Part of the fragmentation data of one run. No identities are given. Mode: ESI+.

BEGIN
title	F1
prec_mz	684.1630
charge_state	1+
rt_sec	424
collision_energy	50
'100.2503' '826'
'125.8787' '854'
'180.3575' '952'
'281.8956' '970'
'425.3800' '999'
END

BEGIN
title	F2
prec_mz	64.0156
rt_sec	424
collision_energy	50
'41.0914' '956'
'52.3481' '999'
END

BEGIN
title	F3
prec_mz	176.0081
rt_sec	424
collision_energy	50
'60.0808' '999'
'94.9265' '612'
END

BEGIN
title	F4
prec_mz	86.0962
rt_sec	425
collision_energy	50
'44.0494' '968'
'86.0963' '999'
END

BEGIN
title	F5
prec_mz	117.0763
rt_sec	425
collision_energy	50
'70.0650' '285'
'71.0683' '999'
'117.0740' '370'
END

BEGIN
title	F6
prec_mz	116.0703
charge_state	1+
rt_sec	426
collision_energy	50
'70.0650' '999'
'116.0705' '408'
END

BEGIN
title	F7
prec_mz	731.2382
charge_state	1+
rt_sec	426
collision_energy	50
'468.1059' '42'
'483.1261' '105'
'497.1426' '389'
'498.1497' '562'
'557.1626' '791'
'616.1760' '999'
END

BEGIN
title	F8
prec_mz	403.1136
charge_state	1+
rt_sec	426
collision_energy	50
'73.8133' '999'
'80.1728' '798'
'143.3888' '881'
'229.4832' '977'
END

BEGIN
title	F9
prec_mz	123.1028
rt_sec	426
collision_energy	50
'59.0676' '137'
'74.0784' '223'
'76.0941' '999'
'80.0494' '278'
END

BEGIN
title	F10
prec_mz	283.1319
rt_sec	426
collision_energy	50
'68.2299' '322'
'85.7000' '396'
'96.1586' '323'
'106.8574' '288'
'146.4139' '312'
'168.0695' '999'
END

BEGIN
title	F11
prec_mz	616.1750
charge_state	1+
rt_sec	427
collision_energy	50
'468.1028' '64'
'481.1124' '42'
'482.1183' '67'
'483.1256' '149'
'496.1316' '47'
'497.1414' '526'
'498.1494' '922'
'557.1623' '862'
'616.1755' '999'
END

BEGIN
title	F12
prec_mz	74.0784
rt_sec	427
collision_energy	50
'46.0650' '698'
'56.0493' '47'
'74.0785' '999'
END

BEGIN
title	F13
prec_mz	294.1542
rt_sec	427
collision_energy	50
'50.2866' '999'
'57.0327' '994'
'71.3218' '884'
'128.6497' '893'
'152.3906' '930'
'230.1366' '883'
'259.5770' '991'
END

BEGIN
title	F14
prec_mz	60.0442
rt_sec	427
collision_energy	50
'42.0338' '16'
'43.0177' '374'
'60.0443' '999'
END

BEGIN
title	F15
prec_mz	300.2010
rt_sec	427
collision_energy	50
'85.8807' '771'
'118.2121' '898'
'155.7434' '858'
'164.2137' '961'
'173.1931' '999'
END

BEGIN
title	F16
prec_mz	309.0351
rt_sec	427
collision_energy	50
'131.6000' '901'
'131.7760' '943'
'283.0889' '999'
'290.8427' '914'
END

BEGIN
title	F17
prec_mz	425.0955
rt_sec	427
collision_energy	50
'123.1523' '537'
'194.9694' '559'
'310.0333' '999'
'320.9616' '471'
END

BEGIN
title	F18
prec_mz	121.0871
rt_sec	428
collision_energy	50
'74.0784' '999'
'121.0872' '355'
END

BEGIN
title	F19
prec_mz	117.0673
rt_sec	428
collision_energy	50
'70.0650' '273'
'71.0683' '999'
END

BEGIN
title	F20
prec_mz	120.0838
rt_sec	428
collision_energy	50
'41.0599' '56'
'56.0585' '42'
'73.0751' '863'
'74.0784' '999'
'120.0837' '471'
END

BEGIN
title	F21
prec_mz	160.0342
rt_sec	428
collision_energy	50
'88.0758' '403'
'88.9652' '202'
'94.0063' '174'
'160.0349' '999'
END

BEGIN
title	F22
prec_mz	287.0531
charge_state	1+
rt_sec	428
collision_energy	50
'59.0455' '618'
'70.0651' '892'
'128.1275' '686'
'133.9838' '592'
'177.0674' '999'
END

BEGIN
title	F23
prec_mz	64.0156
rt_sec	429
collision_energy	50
'42.6912' '987'
'53.0695' '999'
END

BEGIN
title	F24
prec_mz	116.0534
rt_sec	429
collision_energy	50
'70.0651' '999'
END

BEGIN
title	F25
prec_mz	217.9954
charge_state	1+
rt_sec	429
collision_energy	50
'49.3575' '853'
'54.2838' '999'
'73.6961' '865'
'76.0993' '899'
'138.1033' '808'
'146.0447' '774'
'207.7189' '823'
END

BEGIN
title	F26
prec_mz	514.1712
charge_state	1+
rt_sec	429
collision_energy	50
'95.0255' '949'
'145.8736' '977'
'229.0874' '999'
'416.4309' '966'
END

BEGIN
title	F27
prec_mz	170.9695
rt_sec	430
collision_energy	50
'46.0651' '819'
'55.0543' '398'
'72.0444' '999'
'78.0125' '254'
'89.0711' '583'
'170.9699' '309'
END

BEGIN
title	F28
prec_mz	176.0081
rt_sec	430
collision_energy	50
'56.0422' '779'
'154.7690' '999'
'165.4191' '904'
END

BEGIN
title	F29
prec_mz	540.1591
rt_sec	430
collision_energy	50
'58.4659' '853'
'241.8858' '975'
'351.6615' '999'
END

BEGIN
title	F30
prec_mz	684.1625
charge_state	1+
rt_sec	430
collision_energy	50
'94.7925' '855'
'116.3001' '960'
'124.7757' '910'
'126.6040' '923'
'191.5944' '877'
'201.9159' '999'
END

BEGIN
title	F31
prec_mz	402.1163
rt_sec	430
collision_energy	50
'68.2258' '999'
'83.7620' '948'
END

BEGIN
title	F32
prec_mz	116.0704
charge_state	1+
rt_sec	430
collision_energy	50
'70.0650' '999'
'116.0704' '399'
END

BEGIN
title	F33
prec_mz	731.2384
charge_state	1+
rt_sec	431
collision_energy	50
'100.9883' '42'
'125.8985' '43'
'288.7594' '42'
'482.1258' '45'
'483.1262' '150'
'497.1406' '341'
'498.1486' '547'
'557.1633' '779'
'595.0483' '57'
'616.1763' '999'
END

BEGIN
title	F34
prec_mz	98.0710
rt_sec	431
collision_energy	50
'50.0857' '638'
'50.4314' '776'
'98.0719' '999'
END

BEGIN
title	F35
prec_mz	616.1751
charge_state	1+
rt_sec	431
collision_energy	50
'468.1045' '43'
'481.1136' '26'
'482.1212' '63'
'483.1254' '135'
'496.1313' '29'
'497.1416' '471'
'498.1494' '590'
'557.1627' '613'
'616.1757' '999'
END

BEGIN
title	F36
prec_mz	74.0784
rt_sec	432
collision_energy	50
'46.0650' '999'
'56.0494' '66'
END

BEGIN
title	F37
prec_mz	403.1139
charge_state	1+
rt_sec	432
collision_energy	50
'53.4632' '998'
'80.2598' '999'
'91.7430' '757'
END

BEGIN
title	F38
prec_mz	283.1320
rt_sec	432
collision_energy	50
'52.9939' '767'
'89.0597' '999'
'109.9900' '848'
'213.7897' '779'
END

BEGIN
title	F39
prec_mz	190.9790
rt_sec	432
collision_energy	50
'65.3082' '875'
'149.3917' '999'
END

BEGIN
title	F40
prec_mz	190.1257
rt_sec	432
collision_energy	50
'44.8986' '750'
'79.4706' '632'
'190.1273' '999'
END

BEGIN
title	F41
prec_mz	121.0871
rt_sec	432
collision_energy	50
'74.0784' '999'
'121.0872' '352'
END

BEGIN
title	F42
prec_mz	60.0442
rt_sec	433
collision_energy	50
'43.0178' '353'
'60.0443' '999'
END

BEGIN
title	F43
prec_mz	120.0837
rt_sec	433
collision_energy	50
'73.0753' '942'
'74.0786' '999'
'76.9796' '295'
'120.0821' '748'
END

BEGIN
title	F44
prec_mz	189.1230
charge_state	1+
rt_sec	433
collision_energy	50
'86.0964' '999'
'102.0388' '482'
'117.1003' '441'
'154.8417' '526'
END

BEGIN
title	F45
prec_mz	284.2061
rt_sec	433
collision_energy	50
'50.6372' '869'
'65.5742' '999'
'100.8360' '971'
END

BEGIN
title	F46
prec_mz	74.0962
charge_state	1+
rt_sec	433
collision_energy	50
'46.0650' '106'
'74.0963' '999'
END

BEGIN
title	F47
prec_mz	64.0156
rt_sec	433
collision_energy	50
'42.6433' '974'
'43.8870' '999'
'43.9470' '983'
END

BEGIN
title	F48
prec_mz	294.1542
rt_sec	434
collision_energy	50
'69.7461' '999'
'70.0316' '948'
'71.1228' '885'
'108.4543' '917'
END

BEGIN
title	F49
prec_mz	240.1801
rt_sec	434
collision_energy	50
'149.8452' '928'
'182.1543' '956'
'203.6540' '999'
END

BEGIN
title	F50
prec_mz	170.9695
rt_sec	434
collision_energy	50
'41.9063' '296'
'46.0651' '947'
'55.0542' '380'
'72.0444' '999'
'83.0851' '381'
'89.0710' '741'
END

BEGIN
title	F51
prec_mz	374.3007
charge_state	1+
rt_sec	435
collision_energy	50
'130.5215' '838'
'181.1151' '906'
'304.3197' '999'
'309.1577' '983'
END

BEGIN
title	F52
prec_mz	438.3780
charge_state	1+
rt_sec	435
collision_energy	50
'89.0596' '999'
'188.0738' '816'
'205.1359' '788'
'239.1507' '948'
END

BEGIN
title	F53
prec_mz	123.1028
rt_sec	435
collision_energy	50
'76.0942' '999'
'80.0497' '392'
'105.9096' '185'
END

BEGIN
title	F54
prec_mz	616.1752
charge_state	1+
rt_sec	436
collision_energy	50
'468.1013' '46'
'471.1205' '38'
'482.1188' '100'
'483.1273' '162'
'497.0556' '41'
'497.1417' '516'
'498.1495' '830'
'557.1621' '755'
'616.1754' '999'
END

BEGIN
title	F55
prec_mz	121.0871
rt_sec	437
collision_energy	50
'74.0784' '999'
'81.9910' '43'
'83.0679' '42'
'121.0873' '276'
END

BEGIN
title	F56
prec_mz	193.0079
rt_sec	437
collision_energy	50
'72.9146' '656'
'78.3202' '709'
'94.7066' '739'
'94.7278' '867'
'107.9594' '999'
'118.9362' '710'
'142.2508' '775'
END

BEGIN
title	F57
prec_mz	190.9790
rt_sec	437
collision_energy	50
'91.0719' '999'
'151.4302' '933'
END

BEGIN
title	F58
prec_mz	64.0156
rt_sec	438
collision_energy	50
'47.4449' '999'
END

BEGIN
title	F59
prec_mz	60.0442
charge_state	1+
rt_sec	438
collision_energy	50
'43.0177' '333'
'60.0443' '999'
END

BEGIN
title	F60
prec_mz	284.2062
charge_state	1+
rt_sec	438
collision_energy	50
'50.3736' '845'
'276.8311' '999'
END

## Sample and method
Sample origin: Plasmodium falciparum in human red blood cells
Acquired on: Thermo Orbitrap Exploris 240
Strain: PfD7-GFP
Material: red blood cells
Treatment: vehicle (DMSO)
Time: 12 h
Health: infected
Run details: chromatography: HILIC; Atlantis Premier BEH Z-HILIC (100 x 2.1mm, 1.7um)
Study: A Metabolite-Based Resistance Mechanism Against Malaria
